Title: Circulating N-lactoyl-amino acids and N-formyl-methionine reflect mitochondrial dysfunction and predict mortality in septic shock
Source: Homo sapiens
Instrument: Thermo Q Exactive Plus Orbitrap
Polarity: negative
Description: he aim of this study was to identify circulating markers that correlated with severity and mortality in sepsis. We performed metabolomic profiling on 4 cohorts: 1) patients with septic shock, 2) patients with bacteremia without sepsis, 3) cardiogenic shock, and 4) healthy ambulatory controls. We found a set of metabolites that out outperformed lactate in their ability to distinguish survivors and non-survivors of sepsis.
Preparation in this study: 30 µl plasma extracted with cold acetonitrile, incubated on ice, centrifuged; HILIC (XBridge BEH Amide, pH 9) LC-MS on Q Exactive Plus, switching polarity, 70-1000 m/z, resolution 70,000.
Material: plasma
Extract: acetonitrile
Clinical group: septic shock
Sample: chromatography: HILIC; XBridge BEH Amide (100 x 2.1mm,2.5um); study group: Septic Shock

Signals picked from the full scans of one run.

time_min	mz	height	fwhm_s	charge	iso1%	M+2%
6.32	181.072	5.7e5	5	-	-	-
6.32	176.044	4.5e5	10	-	-	-
6.32	93.046	4.0e5	3	-	-	-
6.32	621.037	3.6e5	3	-	-	-
6.32	286.974	3.5e5	16	-	-	-
6.32	74.025	3.0e5	5	-	-	-
6.32	539.033	2.6e5	5	1	27	-
6.32	118.041	2.5e5	16	-	-	-
6.32	164.978	2.4e5	11	-	-	-
6.32	72.009	2.1e5	25	-	-	-
6.32	687.008	2.0e5	5	-	-	-
6.32	313.064	2.0e5	7	-	-	-
6.32	128.035	1.6e5	30	-	-	-
6.32	99.010	1.6e5	6	-	-	-
6.32	357.029	1.3e5	5	-	-	-
6.32	136.052	1.1e5	3	-	-	-
6.32	403.022	1.0e5	5	-	-	-
6.34	649.095	7.3e5	5	1	46	40
6.34	671.077	5.5e5	5	1	58	38
6.34	164.012	5.4e5	6	-	-	-
6.34	693.059	4.3e5	5	1	49	35
6.34	149.045	3.3e5	12	-	-	-
6.34	351.010	2.5e5	6	-	-	-
6.34	431.023	2.2e5	8	-	-	-
6.34	158.939	1.8e5	5	-	-	-
6.34	457.031	1.7e5	5	-	-	-
6.34	395.056	1.5e5	5	-	-	-
6.34	605.006	1.5e5	6	-	-	-
6.34	733.051	1.3e5	5	-	-	-
6.34	80.012	1.3e5	14	-	-	-
6.34	523.003	8.7e4	5	-	-	-
6.34	228.024	7.3e4	5	-	-	-
6.34	110.025	5.8e4	23	-	-	-
6.35	627.112	7.3e5	5	1	46	31
6.35	329.030	4.1e5	10	-	-	-
6.35	342.000	2.2e5	5	-	-	-
6.35	342.998	2.1e5	5	-	-	-
6.35	135.027	1.8e5	8	-	-	-
6.35	261.073	1.5e5	6	-	-	-
6.35	348.999	1.3e5	10	-	-	-
6.35	115.076	1.3e5	351	-	-	-
6.35	146.046	1.3e5	7	-	-	-
6.35	78.265	1.1e5	5	-	-	-
6.35	293.176	9.4e4	12	-	-	-
6.35	112.052	8.6e4	26	-	-	-
6.35	102.038	7.9e4	22	-	-	-
6.35	103.004	7.3e4	22	-	-	-
6.35	152.046	5.0e4	20	-	-	-
6.35	122.968	2.9e4	10	-	-	-
6.37	111.009	2.3e5	11	-	-	-
6.37	201.026	2.1e5	10	-	-	-
6.37	117.018	1.9e5	22	-	-	-
6.37	173.057	1.1e5	7	-	-	-
6.37	499.148	1.1e5	6	-	-	-
6.37	391.123	8.3e4	12	-	-	-
6.37	247.094	7.3e4	8	-	-	-
6.37	391.001	5.0e4	5	-	-	-
6.37	157.994	4.6e4	20	-	-	-
6.37	388.123	3.9e4	9	-	-	-
6.37	107.025	3.9e4	10	-	-	-
6.37	135.066	3.5e4	18	-	-	-
6.37	102.028	2.9e4	11	-	-	-
6.39	96.009	2.3e5	303	-	-	-
6.39	114.933	1.4e5	5	-	-	-
6.39	231.006	5.1e4	20	-	-	-
6.39	144.030	3.8e4	7	-	-	-
6.39	123.020	3.5e4	18	-	-	-
6.39	166.044	3.4e4	9	-	-	-
6.41	100.986	6.6e5	10	-	-	-
6.41	140.961	3.2e5	9	-	-	-
6.41	396.115	1.3e5	6	-	-	-
6.41	134.919	9.6e4	6	-	-	-
6.41	216.922	9.0e4	5	-	-	-
6.41	127.948	7.5e4	5	-	-	-
6.41	96.970	6.6e4	13	-	-	-
6.41	129.092	6.5e4	21	-	-	-
6.41	114.980	4.6e4	17	-	-	-
6.41	132.020	4.5e4	17	-	-	-
6.41	122.036	3.4e4	16	-	-	-
6.41	228.932	3.0e4	6	-	-	-
6.43	508.218	2.4e5	10	-	-	-
6.43	352.946	1.5e5	9	-	-	-
6.43	255.060	1.2e5	11	-	-	-
6.43	434.949	1.1e5	13	-	-	-
6.43	155.046	9.6e4	16	-	-	-
6.43	310.935	6.9e4	11	-	-	-
6.43	277.042	6.0e4	5	-	-	-
6.43	94.030	5.3e4	20	-	-	-
6.43	256.236	3.4e4	17	-	-	-
6.45	92.035	6.6e5	10	-	-	-
6.45	353.149	5.3e5	13	-	-	-
6.45	233.078	3.8e5	7	-	-	-
6.45	215.067	2.9e5	9	1	10	-
6.45	255.047	1.5e5	9	-	-	-
6.45	389.126	1.5e5	12	-	-	-
6.45	270.943	1.3e5	14	-	-	-
6.45	178.072	1.2e5	6	-	-	-
6.45	182.989	1.1e5	14	-	-	-
6.45	352.146	8.5e4	10	-	-	-
6.45	435.152	7.3e4	12	-	-	-
